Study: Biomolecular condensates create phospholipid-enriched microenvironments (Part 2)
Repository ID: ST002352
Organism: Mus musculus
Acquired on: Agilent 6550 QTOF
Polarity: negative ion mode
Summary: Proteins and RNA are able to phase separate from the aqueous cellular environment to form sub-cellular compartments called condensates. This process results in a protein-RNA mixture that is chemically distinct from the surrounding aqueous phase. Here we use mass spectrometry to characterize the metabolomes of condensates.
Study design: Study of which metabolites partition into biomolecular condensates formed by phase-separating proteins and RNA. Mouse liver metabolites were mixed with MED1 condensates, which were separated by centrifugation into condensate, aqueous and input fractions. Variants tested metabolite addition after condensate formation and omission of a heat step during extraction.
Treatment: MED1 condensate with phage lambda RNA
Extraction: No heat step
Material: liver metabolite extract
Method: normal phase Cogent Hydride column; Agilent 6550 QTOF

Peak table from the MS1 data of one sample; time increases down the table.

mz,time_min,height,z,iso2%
724.740,11.86,1.9e4,-,-
300.875,11.87,4.8e4,-,-
260.914,11.87,4.4e4,-,-
564.795,11.87,4.4e4,1,64
380.848,11.87,4.2e4,-,-
426.851,11.87,2.1e4,-,-
562.799,11.89,3.1e4,-,-
622.766,11.89,1.8e4,-,-
244.984,11.89,1.7e4,-,-
346.878,11.89,1.7e4,-,-
640.776,11.89,1.6e4,-,-
424.855,11.91,3.2e4,-,-
241.908,11.91,2.7e4,-,-
624.761,11.91,1.9e4,-,-
518.791,11.91,1.6e4,-,-
239.912,11.91,1.4e4,-,-
298.879,11.92,2.7e4,-,-
422.860,11.92,1.9e4,-,-
376.856,11.94,2.9e4,-,-
484.822,11.94,2.4e4,-,-
378.852,11.96,3.6e4,-,-
642.772,11.97,1.9e4,-,-
286.911,11.99,4.6e4,-,-
285.914,11.99,2.4e4,-,-
481.830,12.01,2.0e4,-,-
482.826,12.02,4.3e4,1,-
154.063,12.05,2.7e4,-,-
480.831,12.07,3.7e4,-,-
282.919,12.07,3.3e4,-,-
913.212,12.09,3.4e4,-,-
283.918,12.09,2.3e4,-,-
344.882,12.12,3.0e4,-,-
289.275,12.12,2.9e4,-,-
342.886,12.14,4.2e4,-,-
162.984,12.20,2.3e4,-,-
144.976,12.27,4.2e4,-,-
222.953,12.44,2.5e4,-,-
415.063,12.47,3.8e4,-,-
130.944,12.54,3.0e4,-,-
142.980,12.70,3.0e4,-,-
392.011,12.75,3.0e4,-,-
913.211,12.75,2.4e4,-,-
200.951,12.85,4.5e4,-,-
352.053,13.13,4.0e4,-,-
370.063,13.30,3.2e4,-,-
203.104,13.51,2.4e4,-,-
203.104,13.68,2.4e4,-,-
289.454,13.69,3.6e4,-,-
289.486,13.96,3.3e4,-,-
203.104,14.04,2.7e4,-,-
123.044,14.07,2.7e4,-,-
340.001,14.09,4.5e4,-,-
174.953,14.27,2.6e4,-,-
123.044,14.73,2.9e4,-,-
154.949,15.10,2.6e4,-,-
595.019,15.15,2.7e4,-,-
194.906,15.21,3.5e4,-,-
123.044,15.21,2.5e4,-,-
316.117,15.31,3.8e4,-,-
289.488,15.53,3.4e4,-,-
203.104,15.83,2.6e4,-,-
123.044,15.97,2.7e4,-,-
595.019,16.19,3.0e4,-,-
203.104,16.34,2.7e4,-,-
379.909,16.47,2.9e4,-,-
203.104,16.55,2.6e4,-,-
288.951,16.70,3.1e4,-,-
289.503,16.77,3.4e4,-,-
123.044,16.82,2.4e4,-,-
607.132,16.84,4.0e4,-,-
595.019,17.08,2.8e4,-,-
123.013,17.55,2.5e4,-,-
200.990,17.65,2.4e4,-,-
588.854,18.23,2.6e4,-,-
123.044,19.18,4.4e4,-,-
357.029,19.27,2.6e4,-,-
76.970,19.48,3.3e4,-,-
145.540,19.52,2.6e4,-,-
123.012,19.81,2.9e4,-,-
173.958,19.88,2.6e4,-,-
145.540,20.09,2.7e4,-,-
173.958,20.23,2.4e4,-,-
491.045,20.29,3.4e4,-,-
273.937,20.71,2.4e4,-,-
340.001,20.74,2.5e4,-,-
174.956,20.89,2.4e4,-,-
156.003,20.92,2.5e4,-,-
289.275,21.17,4.7e4,-,-
42.999,21.20,2.5e4,-,-
289.288,21.34,4.5e4,-,-
586.860,21.60,2.6e4,-,-
194.906,21.86,2.9e4,-,-
289.280,21.93,3.8e4,-,-
289.279,22.23,3.2e4,-,-
289.951,22.39,1.8e4,-,-
650.825,22.77,1.3e4,-,-
466.870,22.79,2.2e4,-,-
752.800,22.79,1.3e4,-,-
657.336,22.79,1.2e4,-,-
414.879,22.79,1.1e4,-,-
545.848,22.81,3.4e4,-,-
248.939,22.81,3.0e4,-,-
353.910,22.81,2.2e4,-,-
492.369,22.81,1.5e4,-,-
468.904,22.81,1.3e4,-,-
502.883,22.81,1.1e4,-,-
769.809,22.82,1.9e4,-,-
440.382,22.82,1.7e4,-,-
751.802,22.82,1.3e4,-,-
384.902,22.82,1.2e4,-,-
366.391,22.82,9.5e3,-,-
560.864,22.84,2.1e4,-,-
576.873,22.84,2.0e4,-,-
397.867,22.84,1.5e4,-,-
592.851,22.84,1.3e4,-,-
397.918,22.84,1.3e4,-,-
441.382,22.84,1.2e4,-,-
470.868,22.84,1.2e4,-,-
491.870,22.84,1.2e4,-,-
689.835,22.84,1.1e4,-,-
442.871,22.86,4.5e4,1,-
561.861,22.86,4.5e4,-,-
606.862,22.86,2.1e4,1,-
664.838,22.86,2.1e4,-,-
381.978,22.86,2.0e4,-,-
570.845,22.86,1.7e4,-,-
511.913,22.86,1.6e4,-,-
438.882,22.86,1.5e4,-,-
465.873,22.86,1.5e4,-,-
366.891,22.86,1.3e4,-,-
418.378,22.86,1.3e4,-,-
554.360,22.86,1.1e4,2,-
398.865,22.86,1.0e4,-,-
898.781,22.86,8.3e3,-,-
517.858,22.86,8.0e3,-,-
168.964,22.87,3.1e4,-,-
455.890,22.87,2.6e4,-,-
604.862,22.87,2.4e4,-,-
680.846,22.87,1.5e4,-,-
798.801,22.87,1.4e4,-,-
418.878,22.87,1.4e4,-,-
374.899,22.87,1.1e4,-,-
467.870,22.87,9.7e3,-,-
565.858,22.87,9.5e3,-,-
405.381,22.87,9.5e3,-,-
450.386,22.87,9.5e3,-,-
481.888,22.87,9.2e3,-,-
873.783,22.87,8.1e3,-,-
361.899,22.89,3.4e4,-,-
647.826,22.89,3.3e4,-,-
453.892,22.89,3.0e4,-,-
383.904,22.89,2.4e4,-,-
278.929,22.89,2.4e4,-,-
667.832,22.89,2.1e4,1,-
649.824,22.89,2.1e4,-,-
306.909,22.89,1.7e4,-,-
492.868,22.89,1.5e4,-,-
559.865,22.89,1.5e4,-,-
695.826,22.89,1.4e4,-,-
508.881,22.89,1.3e4,-,-
679.848,22.89,1.3e4,-,-
656.837,22.89,1.2e4,-,-
646.830,22.89,1.2e4,-,-
404.907,22.89,1.1e4,-,-
673.825,22.89,1.0e4,-,-
513.910,22.89,1.0e4,-,-
96.977,22.89,1.0e4,-,-
552.364,22.89,9.4e3,-,-
353.393,22.89,8.9e3,-,-
293.892,22.91,3.3e4,-,-
438.929,22.91,2.8e4,-,-
188.972,22.91,2.4e4,-,-
546.847,22.91,2.2e4,-,-
518.852,22.91,1.3e4,-,-
304.963,22.91,1.2e4,-,-
376.395,22.91,1.1e4,-,-
709.323,22.91,1.0e4,-,-
596.343,22.91,9.1e3,-,-
611.857,22.91,8.8e3,-,-
261.956,22.91,8.4e3,-,-
648.332,22.91,7.2e3,-,-
274.935,22.92,4.7e4,-,-
396.867,22.92,4.5e4,-,-
365.930,22.92,3.6e4,-,-
405.904,22.92,2.8e4,-,-
563.858,22.92,2.7e4,-,-
275.936,22.92,2.7e4,-,-
318.889,22.92,2.4e4,-,-
395.870,22.92,1.6e4,-,-
552.863,22.92,1.6e4,-,-
293.946,22.92,1.5e4,-,-
575.874,22.92,1.4e4,-,-
449.900,22.92,1.4e4,-,-
422.919,22.92,1.3e4,-,-
661.839,22.92,1.1e4,-,-
583.345,22.92,9.7e3,-,-
606.348,22.92,9.7e3,-,-
95.980,22.92,8.2e3,-,-
436.888,22.92,8.1e3,-,-
700.818,22.92,7.6e3,-,-
173.958,22.94,4.3e4,-,-
666.832,22.94,4.1e4,-,-
601.872,22.94,3.8e4,-,-
648.823,22.94,3.7e4,-,-
795.805,22.94,3.2e4,-,-
796.803,22.94,3.1e4,1,-
285.989,22.94,2.9e4,-,-
366.928,22.94,2.3e4,-,-
558.863,22.94,2.3e4,-,-
427.883,22.94,2.1e4,-,-
770.807,22.94,2.0e4,-,-
285.961,22.94,2.0e4,-,-
339.899,22.94,1.7e4,-,-
569.848,22.94,1.6e4,-,-
375.396,22.94,1.6e4,-,-
531.358,22.94,1.5e4,-,-
291.948,22.94,1.3e4,-,-
812.811,22.94,1.2e4,-,-
899.778,22.94,1.1e4,-,-
615.886,22.94,1.1e4,-,-
809.818,22.94,1.1e4,-,-
615.850,22.94,1.0e4,-,-
470.367,22.94,9.4e3,-,-
581.938,22.94,7.9e3,-,-
347.935,22.94,7.7e3,-,-
586.860,22.96,4.6e4,-,-
499.895,22.96,4.2e4,-,-
363.933,22.96,3.5e4,-,-
500.889,22.96,3.1e4,-,-
603.868,22.96,2.5e4,-,-
456.888,22.96,2.0e4,-,-
392.929,22.96,1.9e4,-,-
553.863,22.96,1.7e4,-,-
557.866,22.96,1.6e4,-,-
287.955,22.96,1.6e4,-,-
600.874,22.96,1.5e4,-,-
622.830,22.96,1.0e4,-,-
678.844,22.96,7.2e3,-,-
874.782,22.96,7.1e3,-,-
754.804,22.96,7.0e3,-,-
294.890,22.97,2.7e4,-,-
312.904,22.97,2.2e4,-,-
595.845,22.97,1.1e4,-,-
540.860,22.97,8.5e3,-,-
448.388,22.97,7.9e3,-,-
235.923,22.97,7.8e3,-,-
488.375,22.97,7.1e3,-,-
456.392,22.97,6.0e3,-,-
378.913,22.99,4.2e4,-,-
187.974,22.99,2.7e4,-,-
794.807,22.99,1.8e4,-,-
544.356,22.99,1.3e4,-,-
324.918,22.99,1.2e4,-,-
771.806,22.99,1.2e4,-,-
612.855,22.99,1.2e4,-,-
585.862,22.99,1.1e4,-,-
261.919,22.99,1.1e4,-,-
242.963,22.99,1.0e4,-,-
577.871,22.99,9.5e3,-,-
457.881,22.99,9.4e3,-,-
760.811,22.99,8.9e3,2,-
42.002,22.99,8.5e3,-,-
710.322,22.99,8.1e3,-,-
340.897,22.99,7.5e3,-,-
693.828,23.01,3.8e4,1,-
665.835,23.01,3.7e4,-,-
247.941,23.01,3.5e4,-,-
605.861,23.01,2.4e4,-,-
706.843,23.01,2.3e4,-,-
420.918,23.01,2.1e4,-,-
427.383,23.01,2.1e4,-,-
705.845,23.01,2.0e4,-,-
375.904,23.01,2.0e4,-,-
591.853,23.01,1.9e4,-,-
707.840,23.01,1.7e4,-,-
564.856,23.01,1.7e4,-,-
370.869,23.01,1.4e4,-,-
449.387,23.01,1.4e4,-,-
900.777,23.01,1.1e4,1,-
200.956,23.01,1.1e4,-,-
811.813,23.01,1.0e4,-,-
511.876,23.01,9.9e3,-,-
793.809,23.01,8.5e3,-,-
716.828,23.01,7.8e3,-,-
174.956,23.02,3.9e4,-,-
407.940,23.02,2.9e4,-,-
306.962,23.02,2.3e4,-,-
709.836,23.02,1.8e4,-,-
553.361,23.02,1.8e4,-,-
288.951,23.02,1.8e4,-,-
344.939,23.02,1.7e4,-,-
708.835,23.02,1.7e4,-,-
542.855,23.02,1.6e4,-,-
531.861,23.02,1.3e4,-,-
810.816,23.02,1.2e4,-,-
704.846,23.02,1.1e4,-,-
681.844,23.02,8.7e3,-,-
260.956,23.04,4.5e4,-,-
501.374,23.04,1.9e4,2,-
479.872,23.04,1.7e4,2,-
662.838,23.04,1.4e4,-,-
635.332,23.04,7.9e3,-,-
572.863,23.04,7.2e3,-,-
513.872,23.04,7.0e3,-,-
436.935,23.04,6.7e3,-,-
602.869,23.05,4.5e4,-,-
509.879,23.05,1.9e4,-,-
605.348,23.05,1.6e4,-,-
614.853,23.05,1.6e4,-,-
663.839,23.05,1.2e4,-,-
530.874,23.05,1.1e4,-,-
155.948,23.05,1.1e4,-,-
717.827,23.05,1.0e4,-,-
300.937,23.05,9.7e3,-,-
696.824,23.05,9.4e3,-,-
627.864,23.05,7.7e3,-,-
690.834,23.07,2.9e4,-,-
376.910,23.07,2.7e4,-,-
510.877,23.07,2.0e4,-,-
437.932,23.07,1.9e4,-,-
613.853,23.07,1.6e4,-,-
410.884,23.07,1.4e4,-,-
502.373,23.07,1.2e4,-,-
616.881,23.07,1.2e4,-,-
571.847,23.07,9.1e3,-,-
815.810,23.07,7.5e3,-,-
551.863,23.07,7.5e3,-,-
469.897,23.07,6.7e3,-,-
378.944,23.09,2.2e4,-,-
496.902,23.09,1.9e4,-,-
157.001,23.09,1.6e4,-,-
674.821,23.09,1.2e4,-,-
718.828,23.09,8.9e3,-,-
524.891,23.09,8.3e3,-,-
917.786,23.09,8.2e3,-,-
645.834,23.09,7.0e3,-,-
156.021,23.11,1.0e4,-,-
201.990,23.11,7.7e3,-,-
434.889,23.12,1.2e4,-,-
493.370,23.12,9.2e3,-,-
213.970,23.12,8.6e3,-,-
761.809,23.12,7.5e3,-,-
464.878,23.12,6.8e3,-,-
339.903,23.14,1.4e4,-,-
814.810,23.14,1.2e4,-,-
104.021,23.14,7.4e3,-,-
508.380,23.15,7.4e3,-,-
710.836,23.17,1.6e4,-,-
168.990,23.19,1.2e4,-,-
90.986,23.20,1.0e4,-,-
317.046,23.22,8.7e3,-,-
523.890,23.22,7.9e3,-,-
512.910,23.24,2.3e4,-,-
304.927,23.24,2.3e4,-,-
425.912,23.24,1.7e4,-,-
419.920,23.24,1.6e4,-,-
115.921,23.24,8.8e3,-,-
315.948,23.25,4.5e4,-,-
528.887,23.27,2.5e4,1,-
170.019,23.27,7.8e3,-,-
406.903,23.29,4.0e4,1,-
565.858,23.29,8.7e3,-,-
918.784,23.29,7.6e3,-,-
767.814,23.29,7.1e3,-,-
332.914,23.30,1.7e4,-,-
513.908,23.30,1.0e4,-,-
760.811,23.30,7.9e3,-,-
314.055,23.34,1.1e4,-,-
104.021,23.34,8.5e3,-,-
505.061,23.35,1.1e4,-,-
542.902,23.40,1.7e4,-,-
261.109,23.40,7.1e3,-,-
901.777,23.40,7.0e3,-,-
426.884,23.42,1.1e4,-,-
329.923,23.42,9.4e3,-,-
303.929,23.44,3.0e4,-,-
541.905,23.44,1.4e4,-,-
374.899,23.44,7.7e3,-,-
487.050,23.47,1.6e4,-,-
422.951,23.55,1.1e4,-,-
339.925,23.55,8.0e3,-,-
464.924,23.55,7.8e3,-,-
168.989,23.59,1.1e4,-,-
272.089,23.63,8.0e3,-,-
200.953,23.67,1.4e4,-,-
170.019,23.67,7.6e3,-,-
104.021,23.68,9.7e3,-,-
246.995,23.70,1.1e4,-,-
285.983,23.72,2.9e4,-,-
344.939,23.72,2.4e4,-,-
214.968,23.73,9.8e3,-,-
448.899,23.75,7.3e3,-,-
426.906,23.77,1.3e4,-,-
211.974,23.77,1.3e4,-,-
233.078,23.78,3.3e4,-,-
198.955,23.83,4.5e4,-,-
395.869,23.83,1.1e4,-,-
524.892,23.85,8.1e3,-,-
632.860,23.87,1.0e4,-,-
511.876,23.87,8.1e3,-,-
